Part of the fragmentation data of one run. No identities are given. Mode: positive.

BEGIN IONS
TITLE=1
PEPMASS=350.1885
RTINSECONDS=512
83.0487 999
230.1184 583
276.1238 364
248.1295 357
232.1338 247
119.0851 187
202.1238 176
231.1189 124
258.1116 122
250.1398 109
204.1354 102
117.0684 96
86.0585 92
125.0587 82
178.0487 77
249.1291 58
135.1196 58
81.0709 56
183.1142 55
150.0587 45
98.0591 44
332.1864 44
END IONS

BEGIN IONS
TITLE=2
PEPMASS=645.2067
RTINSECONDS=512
317.0641 999
149.0964 780
167.1066 764
311.1466 265
329.1576 250
81.0691 213
293.1343 168
150.1009 157
121.1004 138
318.0662 114
330.1652 94
168.1048 88
93.0749 79
207.0737 55
312.1599 54
79.0520 49
140.1329 45
85.0305 42
END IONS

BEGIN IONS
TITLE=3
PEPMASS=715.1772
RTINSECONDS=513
207.0650 999
347.0753 198
369.1179 180
208.0664 117
351.1073 66
348.0822 38
175.0361 34
352.1320 22
191.0984 20
END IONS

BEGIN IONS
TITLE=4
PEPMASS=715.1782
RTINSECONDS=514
207.0650 999
347.0774 152
369.1162 140
208.0678 88
351.1098 62
370.1214 44
348.0766 37
350.2007 29
175.0393 27
348.1274 21
352.1123 21
END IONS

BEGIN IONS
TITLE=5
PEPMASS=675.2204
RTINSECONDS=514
347.0737 999
149.0957 749
167.1071 586
329.1605 258
81.0683 245
293.1378 204
311.1504 202
348.0753 195
121.0995 89
165.0896 74
294.1389 71
207.0654 62
150.0981 55
168.1078 48
111.0451 43
349.0842 42
330.1633 41
139.1123 39
79.0526 32
312.1507 32
327.1769 32
97.0308 30
END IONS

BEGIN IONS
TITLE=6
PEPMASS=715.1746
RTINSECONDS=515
207.0646 999
347.0799 217
369.1140 153
208.0690 130
351.1044 79
175.0399 70
348.0774 44
370.1186 40
225.0689 22
END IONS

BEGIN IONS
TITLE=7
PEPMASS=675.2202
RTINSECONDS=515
347.0740 999
149.0955 663
167.1073 402
329.1616 241
348.0757 227
81.0711 184
311.1527 171
293.1386 131
121.1000 78
207.0667 77
150.0999 72
168.1111 65
139.1151 64
330.1638 44
349.0747 32
82.0703 30
294.1347 30
169.1145 27
127.0368 26
237.0748 25
331.1800 25
165.0923 25
END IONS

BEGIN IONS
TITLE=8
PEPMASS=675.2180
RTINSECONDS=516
347.0751 999
149.0960 626
167.1070 477
81.0691 224
348.0817 194
311.1472 194
329.1571 169
293.1378 133
168.1096 66
121.1006 65
150.0959 48
312.1490 43
294.1383 40
207.0658 39
330.1602 34
139.1140 30
349.0720 28
97.0286 25
END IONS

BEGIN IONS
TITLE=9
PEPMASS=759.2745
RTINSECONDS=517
207.0663 999
219.1069 280
369.1223 173
208.0700 109
355.1479 84
207.1580 62
356.1561 51
220.1070 50
373.1499 47
371.1476 43
237.1095 41
END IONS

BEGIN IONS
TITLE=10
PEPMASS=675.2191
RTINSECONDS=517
347.0772 999
149.0963 634
167.1065 465
81.0697 232
329.1565 219
311.1466 218
293.1396 141
348.0800 139
121.1014 73
150.1029 51
330.1628 48
168.1089 38
312.1589 37
139.1148 36
93.0706 26
207.0655 25
294.1514 21
97.0260 21
END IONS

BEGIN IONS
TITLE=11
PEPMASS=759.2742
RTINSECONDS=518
207.0667 999
219.1000 381
369.1131 142
208.0667 123
370.1233 84
237.1082 81
425.1515 45
373.1898 43
371.1427 39
201.1604 37
END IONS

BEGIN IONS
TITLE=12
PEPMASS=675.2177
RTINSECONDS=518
347.0748 999
149.0953 660
167.1068 453
81.0702 222
348.0775 220
311.1486 205
329.1569 195
293.1341 166
121.1001 126
150.0988 62
312.1458 46
168.1114 45
207.0599 37
330.1686 36
127.0362 31
329.2803 26
139.1127 26
82.0728 25
81.0333 24
294.1505 22
312.1918 22
END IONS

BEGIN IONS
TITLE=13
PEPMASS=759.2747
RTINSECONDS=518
207.0646 999
219.0998 326
369.1219 247
220.1012 139
208.0681 136
355.1456 99
226.0688 44
425.1530 42
END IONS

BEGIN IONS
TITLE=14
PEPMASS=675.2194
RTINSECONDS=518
347.0744 999
149.0969 460
167.1080 452
329.1584 238
81.0688 197
311.1476 190
348.0783 175
293.1411 98
150.1018 89
121.1016 63
139.1153 47
168.1119 38
330.1550 37
207.0647 34
349.0766 34
312.1561 33
123.1227 31
97.0275 30
111.0409 29
93.0710 27
311.3708 27
127.0395 24
END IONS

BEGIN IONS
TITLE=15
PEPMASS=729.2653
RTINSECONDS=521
207.0641 999
369.1152 177
208.0692 142
219.1039 133
369.2039 51
370.1160 48
91.0545 42
351.1576 42
325.2185 36
175.0387 34
END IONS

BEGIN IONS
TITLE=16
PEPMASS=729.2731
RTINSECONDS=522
207.0648 999
369.1180 238
208.0639 126
219.1106 72
325.1701 51
341.1395 40
370.1126 40
425.1610 38
225.0778 35
325.1355 33
209.0726 32
175.0383 32
137.0650 31
220.1029 31
326.1454 30
226.1475 28
END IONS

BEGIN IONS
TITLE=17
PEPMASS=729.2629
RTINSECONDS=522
207.0659 999
369.1158 180
208.0660 135
219.1036 128
225.0654 48
370.1166 42
137.0564 27
425.1619 27
325.1387 24
220.1013 23
175.0415 22
209.1143 22
351.1069 22
END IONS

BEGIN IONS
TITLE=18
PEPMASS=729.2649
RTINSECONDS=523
207.0658 999
369.1119 177
208.0686 159
219.1011 126
175.0423 31
225.0671 26
424.1423 24
209.0701 21
END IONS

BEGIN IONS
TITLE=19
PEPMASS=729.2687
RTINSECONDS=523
207.0662 999
369.1171 127
219.1023 118
208.0747 52
370.1186 47
325.1544 42
385.1191 42
605.2983 37
225.0745 35
425.1609 33
222.1169 27
207.1462 21
220.1078 21
322.0983 21
END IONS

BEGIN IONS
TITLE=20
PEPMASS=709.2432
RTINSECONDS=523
207.0653 999
175.0771 200
208.0671 163
137.0582 122
323.1639 114
323.1238 103
351.1085 101
369.1152 80
292.1156 56
370.1292 51
427.3268 45
81.0282 44
END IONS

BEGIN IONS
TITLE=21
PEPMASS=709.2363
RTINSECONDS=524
207.0657 999
175.0764 185
369.1189 185
137.0603 145
208.0807 123
163.0779 114
323.1270 76
351.1057 75
325.1377 74
370.1124 68
291.0887 67
303.2589 64
175.0379 59
161.0739 54
207.1378 52
549.2232 50
177.0662 49
187.0744 48
END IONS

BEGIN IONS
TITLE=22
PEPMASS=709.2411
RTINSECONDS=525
207.0648 999
175.0776 183
323.1206 160
369.1511 142
137.0580 124
325.1661 75
208.0628 73
163.0769 64
176.0834 59
321.0992 56
175.0348 53
177.0895 53
409.1522 52
199.0886 45
282.1913 44
END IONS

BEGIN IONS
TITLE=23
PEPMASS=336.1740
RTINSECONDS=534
83.0488 999
190.1208 748
188.1060 670
234.1134 491
262.1070 263
189.1073 154
191.1306 126
236.1241 101
235.1199 81
84.0501 80
125.0605 72
107.0841 62
254.1461 61
81.0691 56
182.0456 51
202.1124 51
93.0746 49
135.1231 46
259.1530 44
81.1009 40
226.1549 40
263.1349 38
END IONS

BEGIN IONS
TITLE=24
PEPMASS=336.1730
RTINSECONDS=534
83.0486 999
188.1073 923
190.1221 699
234.1143 476
262.1088 231
189.1115 168
235.1190 93
81.0708 92
125.0607 69
182.0432 57
84.0532 55
236.1248 53
135.1190 47
191.1247 47
254.1550 46
206.1184 44
216.0991 44
272.1565 44
190.1890 37
263.1143 32
300.1721 29
67.0581 29
END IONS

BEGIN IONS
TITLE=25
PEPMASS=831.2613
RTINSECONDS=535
207.0650 999
163.0399 203
461.1396 146
208.0686 134
353.1260 115
531.1652 80
369.1073 72
461.2204 58
677.2090 56
462.1661 55
333.1340 48
307.0848 45
335.1210 45
163.1017 36
435.1808 33
325.2547 32
176.0569 31
679.2459 31
219.0727 30
346.0990 30
END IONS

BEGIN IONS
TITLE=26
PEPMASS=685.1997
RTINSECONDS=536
207.0647 999
208.0661 134
163.0382 127
175.0407 53
207.1554 49
181.0544 33
369.1208 32
336.1777 30
531.1473 28
517.4363 26
225.0686 24
311.1632 24
336.2457 24
END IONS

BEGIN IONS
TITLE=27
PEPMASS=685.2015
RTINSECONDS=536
207.0656 999
208.0674 303
163.0394 162
181.0518 94
336.1733 73
225.0699 70
163.0737 39
351.1140 39
361.2187 39
369.1367 39
531.1420 36
END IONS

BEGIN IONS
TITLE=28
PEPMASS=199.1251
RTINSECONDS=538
79.0537 999
81.0697 779
93.0695 768
83.0488 739
107.0855 462
97.0650 455
125.0585 367
135.1167 311
95.0853 294
77.0391 172
91.0550 158
107.0485 134
111.0800 103
80.0582 100
153.1282 92
105.0703 80
67.0577 68
94.0714 65
121.1028 65
69.0698 55
139.0748 53
73.0800 53
END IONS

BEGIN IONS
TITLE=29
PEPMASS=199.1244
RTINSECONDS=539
79.0537 999
81.0697 812
83.0485 686
93.0695 636
107.0863 403
97.0643 392
95.0850 323
125.0594 321
135.1163 281
77.0380 199
107.0495 153
91.0531 150
153.1262 136
67.0534 99
111.0797 76
108.0890 59
105.0710 55
94.0726 53
80.0587 46
105.0427 46
121.1010 43
109.1019 41
END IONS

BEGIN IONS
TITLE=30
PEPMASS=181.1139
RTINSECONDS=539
79.0541 999
81.0696 747
93.0696 670
107.0852 455
91.0541 411
97.0642 387
77.0381 343
83.0493 303
135.1181 171
125.0623 165
95.0870 135
107.0490 119
105.0721 107
67.0541 98
121.1028 87
80.0616 85
111.0797 76
82.0711 72
66.0447 59
119.0847 57
94.0728 51
119.0584 47
END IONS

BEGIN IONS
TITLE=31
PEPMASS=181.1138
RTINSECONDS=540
79.0536 999
81.0702 603
93.0695 424
107.0858 264
91.0539 262
77.0378 244
97.0630 202
83.0495 196
95.0864 150
135.1175 138
67.0541 132
105.0700 116
125.0592 112
107.0493 83
111.0806 78
94.0728 74
80.0575 64
105.0454 53
121.1039 52
119.0828 49
95.0484 48
121.0646 39
END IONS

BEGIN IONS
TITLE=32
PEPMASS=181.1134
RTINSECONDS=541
79.0538 999
81.0692 728
93.0700 640
97.0648 290
77.0378 271
91.0537 266
83.0487 244
95.0857 202
107.0857 197
125.0594 125
135.1177 106
67.0535 103
80.0566 96
111.0800 89
105.0690 87
107.0497 81
121.1013 75
82.0721 69
65.0369 68
119.0853 63
94.0774 36
108.0891 34
END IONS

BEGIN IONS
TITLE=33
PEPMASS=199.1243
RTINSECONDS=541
79.0538 999
83.0486 843
81.0694 827
93.0696 636
107.0854 424
125.0597 378
97.0646 352
135.1177 285
95.0853 257
77.0378 205
91.0539 192
153.1283 124
107.0492 119
67.0537 84
111.0803 80
121.1011 72
105.0674 68
80.0576 52
94.0734 52
82.0718 51
84.0532 41
119.0841 41
END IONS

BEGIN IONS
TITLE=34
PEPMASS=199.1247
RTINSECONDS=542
79.0538 999
83.0488 813
81.0696 809
93.0694 624
107.0858 442
97.0647 365
125.0598 334
135.1170 303
95.0855 286
91.0548 164
77.0387 161
153.1265 131
107.0494 107
111.0802 87
67.0534 78
80.0577 62
69.0683 57
105.0692 49
121.0993 49
82.0720 47
119.0847 43
139.0758 38
END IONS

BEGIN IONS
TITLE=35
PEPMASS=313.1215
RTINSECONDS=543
83.0485 999
151.0397 134
175.0334 113
147.0413 109
123.0436 104
133.1056 92
193.0502 89
109.1039 79
165.0572 79
69.0314 78
121.1003 70
67.0550 67
79.0522 67
93.0717 67
137.0545 64
135.1181 61
213.0910 56
113.0216 46
131.0923 44
179.0324 44
109.0622 41
123.0845 40
END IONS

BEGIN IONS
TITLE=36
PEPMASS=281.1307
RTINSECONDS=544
83.0484 999
105.0702 492
161.0590 296
133.0642 208
163.0732 152
84.0519 121
107.0843 62
171.1154 60
135.0810 48
115.0527 42
161.1274 39
173.1276 38
217.1263 38
93.0724 33
95.0803 32
119.0843 31
179.0667 31
106.0719 27
189.1238 27
81.0707 25
155.0696 25
79.0520 23
END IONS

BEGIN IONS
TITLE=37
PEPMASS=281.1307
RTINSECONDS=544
83.0488 999
105.0696 370
161.0591 302
133.0636 187
84.0533 55
163.0735 53
179.0721 51
93.0687 47
135.0774 46
162.0653 46
171.1211 37
117.0675 31
79.0528 29
189.1319 28
217.1151 25
161.1258 25
106.0766 25
189.0529 24
134.0649 23
119.0837 23
143.0848 21
147.0837 21
END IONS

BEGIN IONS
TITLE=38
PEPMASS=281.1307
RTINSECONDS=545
83.0489 999
105.0698 459
161.0598 306
133.0654 173
84.0514 55
179.0701 49
189.1267 46
163.0764 46
171.1182 40
106.0734 38
217.1198 36
117.0703 32
162.0635 31
107.0852 29
93.0693 28
79.0531 27
151.0741 25
135.0823 25
91.0548 24
END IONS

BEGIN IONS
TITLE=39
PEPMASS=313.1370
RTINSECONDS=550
83.0483 999
151.0391 185
165.0543 108
193.0554 89
81.0677 87
123.0450 85
147.0493 84
69.0330 71
97.0643 64
119.0482 59
121.0980 56
137.0623 56
95.0523 53
109.0996 48
167.0769 44
121.0659 44
84.0510 43
133.0977 42
125.0659 36
179.0401 35
91.0533 33
159.1162 28
END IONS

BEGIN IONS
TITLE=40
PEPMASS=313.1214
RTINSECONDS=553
83.0488 999
151.0394 214
165.0512 109
147.0440 100
93.0688 99
109.1026 99
179.0317 99
84.0548 78
95.0519 77
109.0633 77
69.0353 68
121.0990 68
193.0530 66
175.0360 63
137.0620 57
107.0876 56
79.0587 54
97.0630 52
149.0562 51
125.0605 49
139.0705 49
81.0701 47
END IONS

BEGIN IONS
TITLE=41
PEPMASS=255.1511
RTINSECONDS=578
83.0486 999
153.0912 409
107.0839 400
81.0698 368
101.0232 363
125.0967 262
73.0287 225
93.0690 203
135.0783 200
95.0887 129
159.1161 120
131.0871 111
173.1326 95
111.0825 94
84.0527 93
109.1004 88
139.0731 83
69.0689 82
96.0871 75
121.0661 69
137.1378 69
121.1011 68
END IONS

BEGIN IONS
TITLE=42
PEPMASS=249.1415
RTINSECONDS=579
95.0119 999
83.0490 501
147.0810 479
129.0699 181
93.0684 151
175.0757 107
81.0692 105
121.1016 102
79.0536 91
91.0550 91
96.0143 87
119.0895 57
125.0623 52
148.0857 52
81.0336 49
107.0872 44
109.0626 43
133.1149 43
187.1082 41
151.0798 38
165.0905 36
157.0801 33
END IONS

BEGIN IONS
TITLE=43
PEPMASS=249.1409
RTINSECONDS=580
95.0123 999
147.0797 576
83.0488 409
119.0870 269
121.0993 120
129.0677 108
93.0696 80
79.0530 64
84.0517 61
105.0748 52
148.0861 51
91.0540 48
131.0835 48
125.0595 47
175.0764 43
81.0791 37
107.0917 36
67.0146 32
107.0478 32
151.0759 32
97.0662 32
96.0166 30
END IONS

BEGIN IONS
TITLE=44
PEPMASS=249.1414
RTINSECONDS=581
95.0131 999
147.0815 427
83.0485 307
119.0850 151
129.0707 86
175.0769 84
91.0549 73
79.0528 72
121.0994 66
96.0159 60
93.0693 58
105.0694 53
81.0349 47
148.0879 40
84.0529 34
97.0658 33
125.0543 30
133.0863 28
149.0984 27
81.0706 25
185.1477 25
80.0575 21
END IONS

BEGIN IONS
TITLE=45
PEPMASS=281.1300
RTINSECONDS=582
83.0490 999
105.0702 440
161.0600 229
133.0649 151
179.0692 90
84.0511 70
147.0816 59
106.0762 50
162.0648 49
79.0492 47
131.0841 43
163.0785 43
189.1255 40
151.0723 39
217.1239 37
107.0843 32
171.1164 32
184.0872 25
145.1006 24
161.1284 24
159.0731 24
143.0864 23
END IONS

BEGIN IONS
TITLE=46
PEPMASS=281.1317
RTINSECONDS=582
83.0488 999
105.0701 410
161.0592 274
133.0645 185
179.0688 72
163.0752 55
93.0687 48
79.0534 45
171.1171 44
217.1228 41
162.0598 40
147.0824 36
84.0521 35
119.0862 32
107.0845 30
189.1226 28
151.0730 27
135.0791 24
106.0735 23
91.0526 21
END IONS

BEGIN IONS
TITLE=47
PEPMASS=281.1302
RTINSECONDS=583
83.0487 999
105.0702 426
161.0604 236
133.0637 179
93.0680 60
163.0731 55
189.1240 51
162.0635 47
106.0721 44
147.0798 43
161.1335 41
179.0734 40
84.0530 40
79.0551 35
171.1179 29
135.0794 29
119.0816 27
107.0835 24
217.1204 24
175.1085 22
134.0667 21
175.0737 20
END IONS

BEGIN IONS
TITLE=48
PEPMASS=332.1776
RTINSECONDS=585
83.0490 999
316.0597 208
230.1154 122
204.1368 120
250.1439 100
84.0514 80
316.2383 60
317.0622 59
232.1385 53
202.1263 48
175.1432 41
258.1407 40
248.1342 38
276.1215 35
END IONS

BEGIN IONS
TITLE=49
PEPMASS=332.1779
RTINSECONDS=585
83.0495 999
316.0551 307
204.1403 109
84.0514 78
232.1281 76
230.1144 70
250.1430 50
231.1263 44
205.1359 43
204.2095 36
250.2395 34
119.1111 33
176.1111 33
END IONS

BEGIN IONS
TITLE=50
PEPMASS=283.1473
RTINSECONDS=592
163.0757 999
135.0810 352
85.0641 331
107.0849 192
117.0684 174
79.0540 158
83.0498 153
164.0786 119
91.0541 109
105.0695 88
145.0636 85
107.0493 81
109.0670 67
119.0870 66
93.0713 63
201.1443 63
174.1408 60
92.0567 56
165.0542 50
177.0903 46
181.0929 45
135.0375 44
END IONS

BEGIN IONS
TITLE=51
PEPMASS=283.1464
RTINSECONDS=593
163.0763 999
135.0789 527
85.0643 432
107.0848 337
79.0530 292
117.0673 194
83.0486 127
91.0554 104
107.0494 103
219.1390 101
164.0840 92
81.0693 91
145.0634 91
108.0904 88
93.0682 81
173.1341 64
201.1269 64
121.0273 63
119.0823 57
137.1294 55
147.0803 53
95.0857 52
END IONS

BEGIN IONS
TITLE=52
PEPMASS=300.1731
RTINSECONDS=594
163.0768 999
135.0811 284
107.0852 191
85.0650 173
164.0808 124
79.0534 101
117.0699 86
201.1280 82
81.0692 78
83.0521 74
93.0701 71
173.0607 70
181.0855 51
219.1500 51
122.0734 50
173.1350 50
137.1295 48
119.0880 47
151.0719 46
END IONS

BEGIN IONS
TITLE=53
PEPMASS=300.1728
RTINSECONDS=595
163.0765 999
135.0796 250
85.0642 219
164.0799 200
83.0490 165
79.0524 114
81.0689 78
107.0862 74
91.0542 67
219.1404 57
71.0502 54
85.0975 52
83.0212 50
201.1204 49
93.0716 47
153.0972 44
END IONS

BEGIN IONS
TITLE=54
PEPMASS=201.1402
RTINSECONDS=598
81.0695 999
95.0855 639
137.1320 202
69.0700 172
82.0715 120
109.1012 110
79.0546 94
67.0538 90
105.0685 77
85.0626 55
96.0875 50
93.0690 45
147.1176 37
155.1450 31
109.0643 30
107.0837 28
99.0775 28
121.0983 28
110.1008 25
123.1158 25
56.9700 25
148.1228 25
END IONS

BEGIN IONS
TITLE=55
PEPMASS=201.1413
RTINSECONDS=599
81.0694 999
95.0851 870
137.1324 388
69.0689 184
79.0527 118
109.1005 118
105.0704 112
82.0736 106
67.0533 105
85.0637 80
96.0884 72
99.0804 72
70.0767 55
155.1428 55
107.0877 51
147.1196 50
119.0837 41
93.0683 35
138.1352 34
109.0653 33
123.1201 31
83.0834 29
END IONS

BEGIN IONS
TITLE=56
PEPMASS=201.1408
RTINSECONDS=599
81.0698 999
95.0856 692
137.1319 324
69.0694 161
105.0711 103
109.1013 94
67.0538 88
96.0877 86
79.0541 72
85.0650 70
99.0781 67
155.1425 62
147.1139 52
82.0720 45
93.0699 44
119.0862 39
106.0724 31
121.1017 30
123.1171 29
107.0851 28
94.0740 25
138.1358 22
END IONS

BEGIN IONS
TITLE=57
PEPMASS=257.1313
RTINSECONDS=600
125.0594 999
81.0694 701
79.0532 598
135.1190 477
93.0690 441
95.0857 383
97.0648 336
107.0856 321
83.0480 164
136.1224 159
107.0489 94
121.0988 85
139.0770 78
153.1254 72
105.0676 56
67.0529 47
82.0730 46
80.0569 45
126.0651 45
181.1201 44
98.0813 43
163.1090 43
END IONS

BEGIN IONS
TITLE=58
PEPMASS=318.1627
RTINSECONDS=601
83.0482 999
190.1192 170
84.0517 107
188.1061 78
191.1247 67
236.1290 67
214.0977 60
174.0884 52
147.1128 50
234.0993 47
END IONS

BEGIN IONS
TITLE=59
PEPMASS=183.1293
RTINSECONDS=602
81.0687 999
95.0857 648
69.0669 191
67.0533 146
137.1305 137
109.1014 105
79.0543 103
93.0701 82
105.0672 82
96.0890 58
123.1144 42
END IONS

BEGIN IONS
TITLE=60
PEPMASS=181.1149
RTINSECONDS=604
125.0588 999
81.0693 249
79.0561 179
93.0702 141
91.0529 118
95.0842 97
107.0845 93
119.0903 89
121.0657 80
105.0677 68
135.1170 52
67.0506 49
145.0990 44
83.0487 42
121.1046 40
95.0440 36
END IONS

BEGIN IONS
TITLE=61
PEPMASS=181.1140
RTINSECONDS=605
125.0598 999
93.0698 199
107.0853 140
81.0721 91
79.0531 89
77.0378 83
91.0537 77
121.0989 74
126.0626 74
119.0839 64
135.1169 55
95.0863 50
68.9958 45
105.0704 42
83.0488 33
137.1311 28
67.0531 25
164.1157 24
106.0828 21
98.0526 20
121.0684 20
END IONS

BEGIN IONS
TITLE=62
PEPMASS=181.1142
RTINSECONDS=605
125.0597 999
93.0714 151
107.0857 144
91.0536 83
77.0383 80
79.0536 73
105.0713 55
121.1005 54
68.9959 52
119.0849 50
81.0680 50
126.0624 47
135.1173 35
95.0843 30
145.0994 22
END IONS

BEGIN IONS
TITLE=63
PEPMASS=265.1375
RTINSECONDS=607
83.0487 999
135.0805 132
163.0728 126
119.0845 62
117.0709 52
84.0530 39
91.0549 30
191.0703 28
107.0845 23
END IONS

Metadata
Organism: Eremophila latrobei
Instrument: micrOTOF-Q II
Sample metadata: material: leaf extract; setting: eremean; phylogenetic clade: h10
Dataset: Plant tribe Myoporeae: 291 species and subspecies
